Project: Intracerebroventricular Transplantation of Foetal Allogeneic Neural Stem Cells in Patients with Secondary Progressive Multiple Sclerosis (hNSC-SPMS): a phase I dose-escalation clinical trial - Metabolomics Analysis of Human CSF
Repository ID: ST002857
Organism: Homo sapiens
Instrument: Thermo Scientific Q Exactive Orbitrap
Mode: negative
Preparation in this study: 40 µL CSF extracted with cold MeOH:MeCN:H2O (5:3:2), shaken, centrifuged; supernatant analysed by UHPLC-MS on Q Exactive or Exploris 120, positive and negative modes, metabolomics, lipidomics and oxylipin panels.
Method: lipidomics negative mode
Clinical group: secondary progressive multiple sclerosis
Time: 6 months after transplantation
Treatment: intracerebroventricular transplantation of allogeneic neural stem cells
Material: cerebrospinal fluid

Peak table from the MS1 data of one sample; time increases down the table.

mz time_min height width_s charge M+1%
436.8015 0.26 1.1e5 5 - -
354.7984 0.26 1.1e5 5 - -
514.7274 0.26 1.0e5 6 - -
450.7530 0.26 9.7e4 5 - -
572.1131 0.26 9.4e4 6 - -
324.9221 0.26 9.2e4 9 - -
376.8968 0.26 9.0e4 6 - -
636.7204 0.26 9.0e4 6 - -
714.6463 0.26 8.8e4 6 - -
516.7248 0.26 8.6e4 5 - -
506.7141 0.26 8.5e4 5 - -
320.8841 0.26 8.4e4 6 - -
204.9412 0.26 7.2e4 7 - -
632.6423 0.28 1.2e5 5 - -
576.6814 0.28 1.1e5 5 - -
654.6898 0.28 1.1e5 5 - -
412.8443 0.28 1.1e5 6 - -
740.7713 0.28 1.1e5 8 - -
656.6873 0.28 1.0e5 6 - -
536.7753 0.28 9.8e4 6 - -
842.8239 0.28 9.5e4 6 - -
474.9962 0.28 9.4e4 8 - -
796.7321 0.28 8.9e4 6 - -
712.6489 0.28 8.7e4 6 - -
239.0772 0.31 1.1e5 12 - -
316.8071 0.31 1.1e5 9 - -
506.9375 0.31 1.0e5 9 - -
588.8586 0.31 1.0e5 5 - -
866.8681 0.31 8.9e4 8 - -
460.8482 0.31 8.5e4 10 - -
256.8511 0.33 1.1e5 10 - -
626.8535 0.33 1.0e5 5 - -
391.0719 0.33 1.0e5 6 - -
581.0435 0.33 1.0e5 5 - -
568.9780 0.33 1.0e5 6 - -
670.8629 0.33 9.7e4 5 - -
588.9417 0.33 9.5e4 10 - -
684.8120 0.33 8.8e4 5 - -
258.8481 0.33 8.3e4 11 - -
266.9634 0.33 8.1e4 12 - -
163.0603 0.33 8.0e4 5 - -
473.0748 0.33 7.5e4 5 - -
240.9652 0.33 7.0e4 5 - -
378.9562 0.35 1.1e5 10 - -
650.8983 0.35 1.1e5 5 - -
282.8927 0.35 1.1e5 7 - -
430.9697 0.35 1.1e5 7 - -
648.9839 0.35 1.1e5 6 - -
706.9683 0.35 1.0e5 5 - -
938.9190 0.35 9.9e4 4 - -
592.9395 0.35 9.6e4 5 - -
878.8808 0.35 9.4e4 5 - -
624.8824 0.35 8.6e4 5 - -
510.9358 0.35 7.3e4 5 - -
198.8917 0.35 6.7e4 5 - -
594.9760 0.35 6.7e4 5 - -
500.9519 0.35 6.5e4 5 - -
902.9253 0.37 1.1e5 3 - -
566.9233 0.37 1.1e5 5 - -
656.9147 0.37 1.1e5 4 - -
820.9210 0.37 1.0e5 4 - -
730.9314 0.37 1.0e5 4 - -
738.9175 0.37 1.0e5 4 - -
209.0039 0.37 1.0e5 7 - -
731.0126 0.37 9.8e4 5 - -
754.9768 0.37 9.0e4 4 - -
396.9716 0.37 8.6e4 6 - -
860.9966 0.37 8.0e4 4 - -
524.9958 0.37 7.8e4 6 - -
486.8914 0.37 7.3e4 6 - -
706.8848 0.37 7.1e4 5 - -
618.9365 0.37 6.5e4 4 - -
680.9582 0.39 1.1e5 4 - -
598.9550 0.39 8.6e4 4 - -
508.9649 0.39 8.6e4 5 - -
762.9618 0.39 8.5e4 4 - -
442.9929 0.39 7.3e4 7 - -
426.9613 0.39 7.3e4 6 - -
331.0003 0.39 6.1e4 6 - -
360.9899 0.39 6.0e4 5 - -
434.9486 0.39 5.5e4 4 - -
234.1247 0.39 5.1e4 71 - -
478.9746 0.39 5.0e4 5 - -
724.9845 0.39 4.6e4 4 - -
227.0410 0.40 1.1e5 7 - -
560.9778 0.40 6.1e4 6 - -
516.9519 0.40 5.3e4 4 - -
204.9702 0.40 5.0e4 4 - -
548.9572 0.40 4.4e4 3 - -
352.9456 0.40 4.3e4 2 - -
372.9273 0.40 3.5e4 3 - -
262.9554 0.40 3.2e4 4 - -
154.0612 0.40 2.6e4 11 - -
314.9689 0.41 4.2e4 4 - -
255.1075 0.41 3.6e4 5 - -
635.0020 0.41 2.9e4 4 - -
470.9976 0.41 2.8e4 4 - -
529.0379 0.42 4.4e4 7 - -
552.9998 0.42 3.5e4 3 - -
209.0929 0.42 2.4e4 58 - -
405.0245 0.42 2.2e4 4 - -
545.0152 0.42 2.1e4 8 - -
273.1360 0.42 2.1e4 50 - -
259.1204 0.42 2.0e4 13 - -
447.0350 0.43 1.1e5 11 1 23
224.0319 0.43 8.9e4 20 - -
236.1401 0.43 6.4e4 83 - -
248.1405 0.43 6.1e4 102 - -
202.0980 0.43 5.3e4 64 - -
194.0929 0.43 4.7e4 45 - -
381.0095 0.43 4.3e4 12 - -
153.0659 0.43 4.3e4 72 - -
301.0058 0.43 3.8e4 15 - -
173.1036 0.43 3.7e4 11 - -
231.1249 0.43 2.9e4 43 - -
275.1516 0.43 2.8e4 61 - -
179.0930 0.43 2.8e4 50 - -
264.1354 0.43 2.7e4 60 - -
543.1198 0.43 2.6e4 7 - -
218.0932 0.43 2.2e4 36 - -
238.1197 0.43 2.1e4 54 - -
277.1671 0.43 1.8e4 41 - -
192.1137 0.43 5.1e4 91 - -
217.1091 0.43 4.7e4 45 - -
166.0977 0.43 3.9e4 62 - -
262.0977 0.43 3.3e4 8 - -
180.0771 0.43 2.4e4 43 - -
282.9580 0.43 2.3e4 7 - -
302.9168 0.43 2.2e4 5 - -
214.0981 0.43 1.9e4 44 - -
337.2362 0.43 1.9e4 12 - -
245.1050 0.43 1.8e4 10 - -
329.9404 0.43 1.8e4 8 - -
251.1512 0.43 1.7e4 54 - -
220.1090 0.44 4.5e4 60 - -
191.0820 0.44 4.2e4 68 - -
229.1093 0.44 4.1e4 43 - -
151.0503 0.44 3.7e4 56 - -
174.0665 0.44 3.7e4 54 - -
191.0932 0.44 3.6e4 50 - -
197.0927 0.44 3.5e4 69 - -
205.0977 0.44 3.1e4 72 - -
193.1089 0.44 2.8e4 44 - -
219.1134 0.44 2.7e4 65 - -
289.1671 0.44 2.4e4 57 - -
481.9831 0.44 2.4e4 7 - -
237.1357 0.44 2.0e4 50 - -
136.0505 0.44 1.8e4 45 - -
207.1245 0.44 1.8e4 36 - -
158.9745 0.45 6.0e4 45 - -
463.0125 0.45 4.1e4 9 - -
206.0930 0.45 4.0e4 56 - -
171.0668 0.45 3.0e4 44 - -
249.1356 0.45 2.5e4 61 - -
340.9874 0.45 2.2e4 5 - -
157.0510 0.45 2.2e4 43 - -
177.0662 0.45 2.2e4 65 - -
233.1043 0.45 2.0e4 38 - -
317.9767 0.45 2.0e4 18 - -
480.9852 0.45 1.9e4 7 - -
221.1042 0.45 1.8e4 42 - -
299.0065 0.46 7.2e4 20 - -
246.1248 0.46 3.3e4 52 - -
247.1200 0.46 2.9e4 42 - -
399.9798 0.46 2.1e4 6 - -
259.0828 0.46 1.8e4 6 - -
245.1407 0.46 1.6e4 39 - -
316.9788 0.46 1.4e4 16 - -
160.0872 0.46 1.3e4 2 - -
215.0933 0.46 2.6e4 49 - -
192.9580 0.46 2.0e4 8 - -
178.9775 0.47 1.3e4 5 - -
317.0371 0.47 1.2e4 5 - -
398.9817 0.48 1.6e4 11 - -
293.1623 0.48 1.2e4 34 - -
202.1079 0.48 1.1e4 2 - -
242.1045 0.48 1.1e4 32 - -
176.9801 0.49 2.7e4 9 - -
133.0396 0.49 2.4e4 71 - -
257.2395 0.49 8.4e3 2 - -
217.0980 0.50 1.3e4 7 - -
207.0882 0.50 1.3e4 37 - -
263.0954 0.50 2.8e4 12 - -
351.0164 0.50 1.1e4 4 - -
321.1198 0.51 2.2e4 9 - -
152.9671 0.51 2.0e4 11 - -
265.1672 0.51 1.2e4 35 - -
151.0867 0.52 5.1e4 45 - -
209.0667 0.52 3.2e4 10 - -
189.0775 0.52 2.9e4 46 - -
242.0378 0.52 2.7e4 7 - -
247.0313 0.52 2.1e4 5 - -
326.9262 0.52 1.5e4 4 - -
158.0714 0.52 1.4e4 42 - -
433.0191 0.52 1.2e4 13 - -
281.1872 0.52 9.6e3 4 - -
595.1214 0.53 1.6e4 5 - -
225.0617 0.54 6.7e4 10 - -
150.9878 0.54 5.6e4 7 - -
262.1023 0.54 3.0e4 10 - -
243.0357 0.54 2.6e4 8 - -
168.0769 0.54 1.9e4 50 - -
282.1461 0.54 1.2e4 39 - -
310.9313 0.54 1.2e4 2 - -
230.0934 0.54 1.1e4 23 - -
299.1514 0.54 8.9e3 8 - -
183.1132 0.54 9.8e4 113 - -
153.1023 0.54 9.5e4 43 - -
160.0507 0.54 1.7e4 52 - -
126.0548 0.54 1.5e4 49 - -
151.0126 0.54 1.2e4 5 - -
302.1623 0.54 1.2e4 33 - -
478.9747 0.54 1.1e4 8 - -
244.1555 0.54 8.6e3 4 - -
250.1196 0.55 2.8e4 63 - -
171.0191 0.55 1.2e4 55 - -
226.0290 0.55 1.2e4 12 - -
235.1088 0.55 1.2e4 35 - -
173.1175 0.55 9.2e3 3 - -
225.1105 0.56 8.7e4 14 - -
201.1240 0.56 9.4e3 3 - -
209.1040 0.57 9.6e3 4 - -
314.1627 0.57 8.9e3 3 - -
198.0773 0.57 8.6e3 7 - -
269.0132 0.57 1.5e4 28 - -
258.1359 0.57 1.3e4 38 - -
276.1356 0.57 1.0e4 8 - -
181.0351 0.58 2.5e4 14 - -
227.0936 0.58 1.2e4 33 - -
288.1469 0.58 1.1e4 32 - -
304.1670 0.58 9.6e3 9 - -
170.0716 0.59 1.1e4 33 - -
182.1179 0.59 1.0e4 6 - -
333.1936 0.59 1.0e4 4 - -
219.0885 0.59 9.3e3 11 - -
201.1028 0.59 8.9e3 6 - -
252.1718 0.59 8.0e3 3 - -
144.1019 0.60 1.2e4 33 - -
150.0744 0.60 9.3e3 6 - -
221.0929 0.60 9.3e3 8 - -
227.0410 0.60 8.7e3 3 - -
257.1406 0.61 9.7e3 3 - -
319.1776 0.61 9.2e3 8 - -
298.1774 0.61 9.0e3 4 - -
255.1250 0.61 8.3e3 15 - -
183.1020 0.61 7.9e3 5 - -
508.1210 0.62 1.0e4 11 - -
277.1560 0.63 7.8e3 2 - -
265.1309 0.64 1.1e4 10 - -
314.9690 0.64 9.9e3 10 - -
256.1302 0.64 7.6e3 4 - -
276.1466 0.64 7.4e3 2 - -
149.0597 0.65 8.5e3 4 - -
206.9057 0.65 7.5e3 2 - -
203.0821 0.66 8.7e3 4 - -
194.1294 0.67 1.0e4 36 - -
200.9032 0.67 8.9e3 5 - -
177.0855 0.67 8.1e3 6 - -
191.1184 0.67 1.2e4 35 - -
351.0162 0.67 1.0e4 2 - -
229.1190 0.67 9.2e3 17 - -
187.1081 0.67 8.9e3 30 - -
159.8929 0.68 5.7e4 49 - -
211.1336 0.68 1.0e4 5 - -
447.0825 0.68 8.5e3 3 - -
183.0667 0.68 7.9e3 5 - -
198.0773 0.69 9.7e3 26 - -
225.1355 0.69 8.0e3 8 - -
165.0772 0.70 1.2e4 27 - -
201.1240 0.70 9.5e3 27 - -
300.1468 0.70 9.2e3 4 - -
142.0499 0.70 9.0e3 9 - -
274.1314 0.70 8.9e3 11 - -
290.1624 0.70 8.4e3 4 - -
242.1509 0.70 8.1e3 6 - -
244.1203 0.71 1.6e4 31 - -
247.1451 0.71 9.8e3 11 - -
194.0817 0.71 8.8e3 4 - -
190.0616 0.71 8.0e3 7 - -
210.1326 0.71 7.2e3 4 - -
170.0927 0.72 1.3e4 40 - -
327.1929 0.72 1.0e4 10 - -
231.1137 0.72 9.6e3 30 - -
148.0869 0.72 8.0e3 6 - -
149.0710 0.72 8.7e4 50 - -
237.1437 0.72 8.9e3 23 - -
128.0341 0.72 8.9e3 5 - -
746.1374 0.72 8.7e3 5 - -
186.0776 0.72 8.7e3 24 - -
134.0600 0.72 8.3e3 3 - -
246.1006 0.72 7.0e3 2 - -
162.8925 0.73 8.5e4 51 - -
161.8932 0.73 3.5e4 48 - -
173.1175 0.73 1.1e4 21 - -
304.1671 0.73 1.1e4 14 - -
127.0865 0.73 4.2e4 58 - -
173.0924 0.73 1.0e4 25 - -
238.8916 0.73 8.5e3 6 - -
226.1084 0.73 8.3e3 8 - -
213.1240 0.74 2.4e4 50 - -
241.1193 0.74 1.4e4 39 - -
256.1204 0.74 1.4e4 37 - -
186.0666 0.74 1.1e4 30 - -
209.1040 0.74 9.8e3 21 - -
291.1829 0.74 8.3e3 3 - -
156.8939 0.76 4.9e4 52 - -
307.1778 0.76 9.8e3 15 - -
151.0604 0.76 8.6e3 5 - -
158.8922 0.76 3.3e4 46 - -
285.1359 0.76 1.0e4 21 - -
374.0454 0.76 8.9e3 10 - -
156.0769 0.77 9.2e3 10 - -
251.1151 0.77 7.6e3 6 - -
447.0823 0.77 7.2e3 3 - -
164.8946 0.78 3.7e4 44 - -
319.1777 0.78 8.6e3 5 - -
169.0861 0.78 8.3e3 10 - -
200.0823 0.78 1.9e4 63 - -
200.1733 0.78 9.8e3 16 - -
143.0452 0.79 7.5e4 44 - -
204.1138 0.79 5.3e4 66 - -
203.0933 0.79 4.0e4 49 - -
159.0668 0.79 2.5e4 42 - -
187.0870 0.79 2.0e4 54 - -
175.0617 0.79 1.8e4 42 - -
292.1671 0.79 1.5e4 40 - -
279.1465 0.79 1.1e4 37 - -
187.0618 0.79 1.1e4 26 - -
182.1009 0.79 9.6e3 10 - -
173.1036 0.79 8.7e3 2 - -
189.0663 0.79 8.5e3 21 - -
216.0775 0.79 8.0e3 5 - -
137.0709 0.80 1.1e5 46 - -
134.0712 0.80 1.5e4 43 - -
232.1201 0.80 1.3e4 37 - -
150.0744 0.80 9.6e3 19 - -
158.0352 0.80 9.6e3 7 - -
222.0882 0.80 9.1e3 8 - -
175.0869 0.81 3.3e4 66 - -
262.1199 0.81 1.1e4 30 - -
291.1829 0.81 8.0e3 6 - -
144.1100 0.81 7.1e3 2 - -
132.0555 0.81 3.2e4 53 - -
134.0348 0.81 1.8e4 42 - -
201.9038 0.81 1.6e4 50 - -
241.1095 0.81 1.5e4 31 - -
160.0871 0.81 1.3e4 42 - -
333.1934 0.81 7.3e3 8 - -
160.8918 0.82 6.2e4 48 - -
237.0438 0.82 9.4e3 7 - -
221.0929 0.82 9.1e3 9 - -
177.0855 0.82 8.2e3 4 - -
166.9742 0.82 7.0e3 3 - -
323.1728 0.82 7.0e3 2 - -
266.1512 0.83 2.6e4 61 - -
264.9521 0.83 1.9e4 39 - -
172.0509 0.83 9.9e3 6 - -
172.0872 0.83 9.3e3 15 - -
276.1467 0.83 9.3e3 13 - -
208.0975 0.83 8.7e3 19 - -
164.0820 0.83 9.5e4 45 - -
217.0980 0.83 1.2e4 29 - -
200.9032 0.83 9.3e3 22 - -
210.0881 0.83 7.5e3 6 - -
148.0506 0.84 3.5e4 49 - -
447.0821 0.84 8.5e3 3 - -
137.0345 0.86 1.0e4 35 - -
207.0771 0.86 8.4e3 9 - -
200.0930 0.86 8.3e3 8 - -
226.1195 0.86 1.8e4 46 - -
155.0605 0.86 9.2e3 3 - -
146.0350 0.86 7.2e3 2 - -
229.1556 0.86 6.2e3 5 - -
176.0822 0.87 7.2e4 48 - -
188.0823 0.87 5.0e4 67 - -
147.0553 0.87 3.1e4 50 - -
173.0712 0.87 2.4e4 57 - -
192.0772 0.87 2.4e4 46 - -
179.1012 0.87 1.8e4 45 - -
131.0353 0.87 1.4e4 42 - -
276.1356 0.87 1.2e4 26 - -
246.1356 0.87 9.8e3 12 - -
183.0668 0.87 9.4e3 8 - -
190.0616 0.87 8.5e3 10 - -
274.1315 0.87 8.2e3 4 - -
242.1509 0.87 8.0e3 13 - -
232.1553 0.87 8.0e3 5 - -
267.1465 0.87 7.8e3 10 - -
150.0663 0.87 1.1e5 45 - -
163.0868 0.87 7.8e4 48 - -
205.1090 0.87 4.2e4 43 - -
177.0771 0.87 3.6e4 31 - -
212.1036 0.87 3.2e4 60 - -
146.0713 0.87 3.1e4 56 - -
135.0552 0.87 2.8e4 64 - -
230.1044 0.87 1.4e4 39 - -
257.1406 0.87 1.0e4 20 - -
213.0778 0.87 8.4e3 3 - -
203.0821 0.87 7.8e3 9 - -
277.1309 0.87 7.2e3 3 - -
